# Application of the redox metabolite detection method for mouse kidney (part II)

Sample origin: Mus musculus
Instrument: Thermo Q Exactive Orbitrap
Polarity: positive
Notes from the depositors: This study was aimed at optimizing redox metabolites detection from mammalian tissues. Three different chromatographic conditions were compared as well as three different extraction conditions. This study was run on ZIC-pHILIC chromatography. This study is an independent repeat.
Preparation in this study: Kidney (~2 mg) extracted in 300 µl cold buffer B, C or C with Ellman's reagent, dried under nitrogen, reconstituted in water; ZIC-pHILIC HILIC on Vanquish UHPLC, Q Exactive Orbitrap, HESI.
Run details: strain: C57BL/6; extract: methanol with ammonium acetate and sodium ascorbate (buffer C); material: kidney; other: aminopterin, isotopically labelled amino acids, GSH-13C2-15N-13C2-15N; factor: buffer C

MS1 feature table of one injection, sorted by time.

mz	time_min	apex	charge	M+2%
247.107	3.08	2.4e5	-	-
248.185	3.08	1.8e5	-	-
134.081	3.08	1.7e5	-	-
258.170	3.08	1.6e5	-	-
376.215	3.08	1.2e5	-	-
366.212	3.10	6.8e5	1	-
351.122	3.10	2.1e5	-	-
267.133	3.10	1.9e5	-	-
304.175	3.10	1.3e5	-	-
621.169	3.10	1.1e5	-	-
245.149	3.13	6.4e5	-	-
127.050	3.13	6.4e5	-	-
123.070	3.13	4.2e5	-	-
306.064	3.13	4.1e5	-	-
399.250	3.13	2.3e5	-	-
155.081	3.13	2.1e5	-	-
209.154	3.13	1.7e5	-	-
172.152	3.13	1.6e5	-	-
752.559	3.13	1.4e5	-	-
117.102	3.13	1.1e5	-	-
214.180	3.13	1.1e5	-	-
361.366	3.13	1.0e5	-	-
253.191	3.15	7.6e5	-	-
238.020	3.15	4.1e5	-	-
436.342	3.15	3.4e5	-	-
237.123	3.15	2.2e5	-	-
275.160	3.15	2.1e5	-	-
338.181	3.15	1.9e5	-	-
136.021	3.15	1.9e5	-	-
271.111	3.15	1.7e5	-	-
723.540	3.15	1.7e5	-	-
228.086	3.15	1.6e5	-	-
455.178	3.15	1.6e5	-	-
229.064	3.15	1.4e5	-	-
285.200	3.15	1.4e5	-	-
369.351	3.15	1.3e5	-	-
221.153	3.15	1.2e5	-	-
228.232	3.18	2.9e5	-	-
290.207	3.18	2.1e5	-	-
434.335	3.18	1.5e5	-	-
333.334	3.20	3.2e5	-	-
353.120	3.20	2.7e5	-	-
372.066	3.20	2.2e5	-	-
128.953	3.20	2.2e5	-	-
445.240	3.20	2.0e5	-	-
467.222	3.20	2.0e5	-	-
448.290	3.20	1.9e5	-	-
184.181	3.20	1.6e5	-	-
416.264	3.20	1.3e5	-	-
271.590	3.20	1.2e5	-	-
89.060	3.20	9.9e4	-	-
203.139	3.23	7.2e5	-	-
262.164	3.23	7.1e5	-	-
178.053	3.23	6.5e5	-	-
79.041	3.23	6.3e5	-	-
80.049	3.23	5.1e5	-	-
136.039	3.23	5.0e5	-	-
78.034	3.23	2.2e5	-	-
326.207	3.23	1.9e5	-	-
340.394	3.23	1.7e5	-	-
260.149	3.23	1.6e5	-	-
175.048	3.23	1.5e5	-	-
155.107	3.23	1.4e5	-	-
270.154	3.23	1.3e5	-	-
414.095	3.23	1.3e5	-	-
120.056	3.23	1.2e5	-	-
244.154	3.25	6.9e5	-	-
544.457	3.25	5.9e5	-	-
120.066	3.25	3.6e5	-	-
131.016	3.25	3.3e5	-	-
517.429	3.25	2.8e5	-	-
307.222	3.25	2.7e5	-	-
304.300	3.25	2.0e5	-	-
254.102	3.25	1.9e5	-	-
195.101	3.25	1.8e5	-	-
220.137	3.25	1.7e5	-	-
416.373	3.25	1.6e5	-	-
403.232	3.25	1.6e5	-	-
86.060	3.25	1.4e5	-	-
226.180	3.25	1.3e5	-	-
113.107	3.25	1.3e5	-	-
492.405	3.25	1.3e5	-	-
878.814	3.25	1.2e5	-	-
184.073	3.25	1.2e5	-	-
314.196	3.25	1.2e5	-	-
149.117	3.25	1.1e5	-	-
355.140	3.25	1.0e5	-	-
788.671	3.25	9.9e4	-	-
302.196	3.28	1.2e6	1	-
176.037	3.28	1.0e6	-	-
170.092	3.28	9.7e5	1	-
114.091	3.28	9.4e5	-	-
154.097	3.28	7.1e5	-	-
154.050	3.28	5.4e5	-	-
268.202	3.28	2.9e5	-	-
876.800	3.28	2.0e5	-	-
252.109	3.28	1.6e5	-	-
250.128	3.28	1.4e5	-	-
149.042	3.28	1.3e5	-	-
247.166	3.28	1.2e5	-	-
167.093	3.30	4.7e5	-	-
97.991	3.30	1.3e5	-	-
235.169	3.30	1.2e5	-	-
188.038	3.30	9.6e4	-	-
186.112	3.33	1.4e5	-	-
748.527	3.33	1.1e5	-	-
526.293	3.33	9.6e4	-	-
146.081	3.35	9.9e5	-	-
161.092	3.35	8.7e5	-	-
233.149	3.35	4.0e5	-	-
428.189	3.35	3.4e5	-	-
192.087	3.35	2.9e5	-	-
311.164	3.35	2.3e5	-	-
151.112	3.35	1.0e5	-	-
431.384	3.35	8.6e4	-	-
199.180	3.38	6.3e5	-	-
451.265	3.38	5.8e5	1	-
136.062	3.38	4.7e5	-	-
251.090	3.38	3.2e5	-	-
308.160	3.38	2.5e5	-	-
438.093	3.38	2.2e5	-	-
318.227	3.38	1.7e5	-	-
524.234	3.38	1.4e5	-	-
169.134	3.38	1.1e5	-	-
206.048	3.40	1.1e6	-	-
516.426	3.40	7.4e5	-	-
188.092	3.40	5.9e5	-	-
269.095	3.40	5.6e5	-	-
428.120	3.40	5.2e5	-	-
263.102	3.40	5.2e5	1	-
222.043	3.40	4.9e5	-	-
125.071	3.40	3.5e5	-	-
130.065	3.40	2.5e5	-	-
204.123	3.40	2.2e5	-	-
238.089	3.40	1.9e5	-	-
269.149	3.40	1.7e5	-	-
419.111	3.40	1.6e5	-	-
249.090	3.40	1.5e5	-	-
354.067	3.40	1.4e5	-	-
154.086	3.40	1.2e5	-	-
440.089	3.40	8.9e4	-	-
144.065	3.42	4.4e5	-	-
281.149	3.42	2.4e5	-	-
444.163	3.42	1.6e5	-	-
332.218	3.42	1.5e5	-	-
160.043	3.42	1.4e5	-	-
259.165	3.42	1.2e5	-	-
180.110	3.42	1.1e5	-	-
193.108	3.42	9.4e4	-	-
298.097	3.42	8.7e4	-	-
900.799	3.42	8.3e4	-	-
178.123	3.45	2.5e5	-	-
191.121	3.45	1.4e5	-	-
148.097	3.45	1.2e5	-	-
216.087	3.45	1.0e5	-	-
260.149	3.45	1.0e5	-	-
475.138	3.45	9.0e4	-	-
266.138	3.47	2.8e5	-	-
195.076	3.47	1.8e5	-	-
149.013	3.47	1.7e5	-	-
489.398	3.47	1.2e5	-	-
398.167	3.47	1.1e5	-	-
429.112	3.47	1.0e5	-	-
218.102	3.47	8.3e4	-	-
116.071	3.50	9.2e5	-	-
472.175	3.50	1.8e5	-	-
140.082	3.50	1.5e5	-	-
287.160	3.50	1.4e5	-	-
355.117	3.50	1.1e5	-	-
74.098	3.50	1.1e5	-	-
147.076	3.52	1.9e5	-	-
253.118	3.52	1.8e5	-	-
253.143	3.52	8.4e4	-	-
252.159	3.52	8.3e4	-	-
139.050	3.55	5.5e5	-	-
146.027	3.55	4.2e5	-	-
169.086	3.55	1.2e5	-	-
174.149	3.55	1.2e5	-	-
294.145	3.55	8.7e4	-	-
121.040	3.57	3.3e5	-	-
382.207	3.57	2.2e5	-	-
374.228	3.57	1.4e5	-	-
120.044	3.57	1.1e5	-	-
171.185	3.57	1.0e5	-	-
319.139	3.60	4.3e5	1	-
150.058	3.60	3.9e5	-	-
125.096	3.60	1.6e5	-	-
300.091	3.60	1.1e5	-	-
185.092	3.62	2.4e5	-	-
204.032	3.62	1.4e5	-	-
288.180	3.62	1.3e5	-	-
247.074	3.62	1.0e5	-	-
242.113	3.65	1.6e5	-	-
904.831	3.65	1.4e5	-	-
114.128	3.65	9.9e4	-	-
154.061	3.67	2.4e5	-	-
279.064	3.67	8.6e4	-	-
286.103	3.70	3.3e5	-	-
269.116	3.70	1.4e5	-	-
224.059	3.70	1.2e5	-	-
